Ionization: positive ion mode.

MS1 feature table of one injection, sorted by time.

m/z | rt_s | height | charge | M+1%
123.007 | 89 | 1.7e1 | - | -
157.019 | 90 | 5.1e1 | - | -
111.011 | 90 | 4.7e1 | - | -
409.027 | 90 | 4.0e1 | - | -
175.030 | 90 | 3.5e1 | - | -
406.152 | 90 | 3.3e1 | - | -
365.992 | 90 | 2.8e1 | - | -
287.986 | 90 | 2.7e1 | - | -
335.961 | 90 | 2.3e1 | - | -
589.084 | 90 | 1.1e1 | - | -
684.925 | 90 | 9.1e0 | - | -
147.031 | 90 | 3.3e1 | - | -
148.062 | 90 | 2.2e1 | - | -
442.988 | 90 | 1.7e1 | - | -
436.993 | 90 | 1.3e1 | - | -
229.160 | 91 | 5.2e1 | - | -
263.968 | 91 | 3.8e1 | - | -
188.097 | 91 | 2.1e1 | - | -
175.117 | 91 | 1.3e1 | - | -
158.965 | 92 | 4.4e1 | - | -
381.088 | 92 | 1.7e1 | - | -
256.134 | 93 | 3.6e1 | - | -
153.046 | 94 | 1.5e1 | - | -
170.086 | 95 | 2.3e1 | - | -
229.976 | 95 | 1.1e1 | - | -
128.953 | 96 | 2.4e1 | - | -
228.971 | 97 | 3.9e1 | - | -
256.967 | 97 | 1.9e1 | - | -
211.967 | 97 | 1.6e1 | - | -
114.974 | 97 | 1.0e1 | - | -
130.971 | 98 | 2.9e1 | - | -
332.143 | 98 | 1.0e1 | - | -
166.064 | 101 | 3.5e1 | - | -
121.068 | 101 | 2.9e1 | - | -
514.143 | 101 | 2.6e1 | - | -
182.087 | 101 | 2.6e1 | - | -
115.042 | 101 | 1.2e1 | - | -
514.128 | 102 | 2.1e1 | - | -
127.044 | 102 | 2.1e1 | - | -
147.045 | 102 | 1.0e1 | - | -
121.065 | 104 | 1.4e1 | - | -
229.161 | 105 | 1.2e1 | - | -
643.177 | 106 | 3.3e1 | - | -
172.068 | 106 | 1.1e1 | - | -
135.947 | 106 | 1.1e1 | - | -
143.966 | 106 | 1.6e1 | - | -
117.939 | 107 | 1.9e1 | - | -
322.592 | 107 | 3.4e1 | - | -
348.074 | 107 | 1.5e1 | - | -
190.078 | 108 | 1.3e1 | - | -
278.575 | 108 | 1.2e1 | - | -
514.134 | 109 | 2.7e1 | - | -
323.087 | 109 | 3.2e1 | - | -
148.069 | 109 | 9.5e0 | - | -
186.962 | 110 | 1.9e1 | - | -
143.965 | 111 | 1.4e1 | - | -
205.040 | 112 | 4.7e1 | - | -
130.972 | 112 | 2.6e1 | - | -
145.017 | 112 | 2.0e1 | - | -
229.160 | 112 | 4.6e1 | - | -
230.168 | 112 | 9.1e0 | - | -
298.567 | 113 | 4.3e1 | - | -
538.130 | 113 | 4.2e1 | - | -
189.961 | 113 | 3.6e1 | - | -
119.052 | 113 | 2.9e1 | - | -
666.072 | 113 | 4.8e1 | - | -
298.575 | 113 | 3.4e1 | - | -
347.062 | 113 | 2.6e1 | - | -
275.567 | 113 | 2.2e1 | - | -
159.032 | 113 | 1.8e1 | - | -
269.572 | 113 | 1.5e1 | - | -
199.946 | 113 | 1.2e1 | - | -
201.996 | 113 | 1.2e1 | - | -
355.078 | 114 | 4.8e1 | - | -
290.984 | 114 | 3.1e1 | - | -
275.018 | 114 | 2.1e1 | - | -
361.008 | 114 | 1.7e1 | - | -
217.957 | 114 | 3.2e1 | - | -
188.061 | 115 | 2.2e1 | - | -
322.091 | 115 | 1.7e1 | - | -
142.054 | 116 | 2.7e1 | - | -
202.959 | 116 | 1.3e1 | - | -
241.161 | 116 | 3.8e1 | - | -
213.141 | 116 | 9.1e0 | - | -
169.016 | 117 | 2.0e1 | - | -
186.965 | 117 | 1.6e1 | - | -
262.043 | 118 | 1.0e1 | - | -
260.169 | 118 | 2.5e1 | - | -
229.159 | 119 | 2.9e1 | - | -
158.010 | 120 | 1.3e1 | - | -
184.999 | 121 | 9.6e0 | - | -
649.232 | 121 | 1.3e1 | - | -
322.086 | 121 | 1.2e1 | - | -
116.073 | 122 | 2.4e1 | - | -
288.210 | 122 | 1.7e1 | - | -
133.110 | 123 | 4.7e1 | - | -
229.160 | 125 | 1.9e1 | - | -
112.966 | 126 | 1.0e1 | - | -
246.149 | 127 | 2.0e1 | - | -
171.034 | 127 | 3.3e1 | - | -
130.970 | 128 | 4.3e1 | - | -
186.964 | 128 | 2.8e1 | - | -
115.969 | 129 | 1.2e1 | - | -
159.967 | 129 | 9.1e0 | - | -
145.936 | 131 | 1.7e1 | - | -
114.971 | 131 | 1.2e1 | - | -
117.940 | 132 | 1.4e1 | - | -
150.059 | 134 | 4.5e1 | - | -
158.006 | 134 | 1.8e1 | - | -
111.025 | 135 | 1.7e1 | - | -
203.142 | 136 | 2.9e1 | - | -
307.081 | 138 | 1.2e1 | - | -
115.964 | 138 | 1.1e1 | - | -
347.208 | 138 | 1.1e1 | - | -
538.136 | 139 | 3.6e1 | - | -
356.025 | 139 | 2.0e1 | - | -
145.933 | 139 | 1.9e1 | - | -
111.985 | 139 | 1.0e1 | - | -
114.975 | 139 | 1.6e1 | - | -
203.061 | 139 | 1.6e1 | - | -
189.126 | 140 | 2.3e1 | - | -
325.100 | 142 | 9.1e0 | - | -
215.147 | 142 | 1.7e1 | - | -
243.051 | 143 | 1.3e1 | - | -
128.953 | 145 | 3.8e1 | - | -
307.091 | 145 | 1.1e1 | - | -
130.971 | 146 | 4.8e1 | - | -
305.128 | 146 | 3.7e1 | - | -
186.962 | 147 | 2.7e1 | - | -
187.063 | 147 | 1.1e1 | - | -
322.091 | 148 | 1.1e1 | - | -
117.936 | 148 | 1.0e1 | - | -
247.132 | 148 | 5.0e1 | - | -
112.961 | 149 | 1.0e1 | - | -
130.015 | 150 | 1.0e1 | - | -
139.024 | 150 | 9.3e0 | - | -
189.962 | 151 | 4.5e1 | 1 | 7
161.970 | 152 | 1.2e1 | - | -
186.958 | 153 | 2.0e1 | - | -
131.055 | 153 | 3.4e1 | - | -
145.938 | 155 | 1.6e1 | - | -
130.011 | 155 | 1.3e1 | - | -
154.981 | 155 | 1.1e1 | - | -
179.070 | 155 | 3.5e1 | - | -
130.972 | 155 | 3.4e1 | - | -
338.109 | 156 | 1.6e1 | - | -
281.117 | 157 | 1.2e1 | - | -
169.054 | 158 | 2.0e1 | - | -
128.956 | 159 | 4.3e1 | - | -
370.005 | 159 | 3.1e1 | - | -
155.037 | 159 | 2.0e1 | - | -
112.961 | 159 | 9.4e0 | - | -
203.142 | 160 | 3.3e1 | - | -
111.983 | 160 | 1.2e1 | - | -
143.966 | 161 | 9.1e0 | - | -
130.011 | 162 | 1.0e1 | - | -
139.029 | 163 | 1.1e1 | - | -
308.096 | 163 | 3.2e1 | - | -
186.965 | 164 | 2.8e1 | - | -
173.136 | 164 | 1.2e1 | - | -
159.967 | 164 | 1.1e1 | - | -
171.038 | 165 | 1.0e1 | - | -
111.022 | 166 | 2.3e1 | - | -
308.091 | 167 | 3.8e1 | - | -
112.956 | 167 | 1.1e1 | - | -
100.509 | 167 | 1.0e1 | - | -
110.021 | 167 | 1.0e1 | - | -
243.138 | 167 | 1.0e1 | - | -
186.963 | 170 | 3.5e1 | - | -
145.934 | 170 | 1.1e1 | - | -
132.106 | 172 | 1.5e1 | - | -
189.130 | 172 | 2.6e1 | - | -
102.015 | 172 | 1.3e1 | - | -
139.032 | 172 | 9.1e0 | - | -
145.937 | 175 | 1.1e1 | - | -
247.134 | 175 | 1.2e1 | - | -
135.105 | 176 | 2.8e1 | - | -
350.069 | 176 | 1.9e1 | - | -
111.022 | 176 | 2.3e1 | - | -
114.973 | 178 | 1.5e1 | - | -
171.997 | 178 | 1.2e1 | - | -
186.960 | 178 | 2.5e1 | - | -
112.960 | 179 | 1.0e1 | - | -
117.938 | 179 | 1.1e1 | - | -
110.022 | 180 | 1.1e1 | - | -
130.018 | 180 | 9.7e0 | - | -
146.065 | 181 | 9.1e0 | - | -
112.967 | 183 | 1.1e1 | - | -
130.970 | 184 | 5.1e1 | - | -
111.987 | 184 | 1.7e1 | - | -
143.964 | 184 | 1.0e1 | - | -
231.176 | 185 | 3.6e1 | - | -
229.159 | 186 | 4.3e1 | - | -
114.976 | 189 | 1.7e1 | - | -
112.961 | 189 | 1.2e1 | - | -
128.955 | 190 | 4.7e1 | - | -
145.935 | 191 | 1.1e1 | - | -
100.510 | 191 | 9.1e0 | - | -
110.020 | 191 | 9.6e0 | - | -
321.159 | 192 | 9.1e0 | - | -
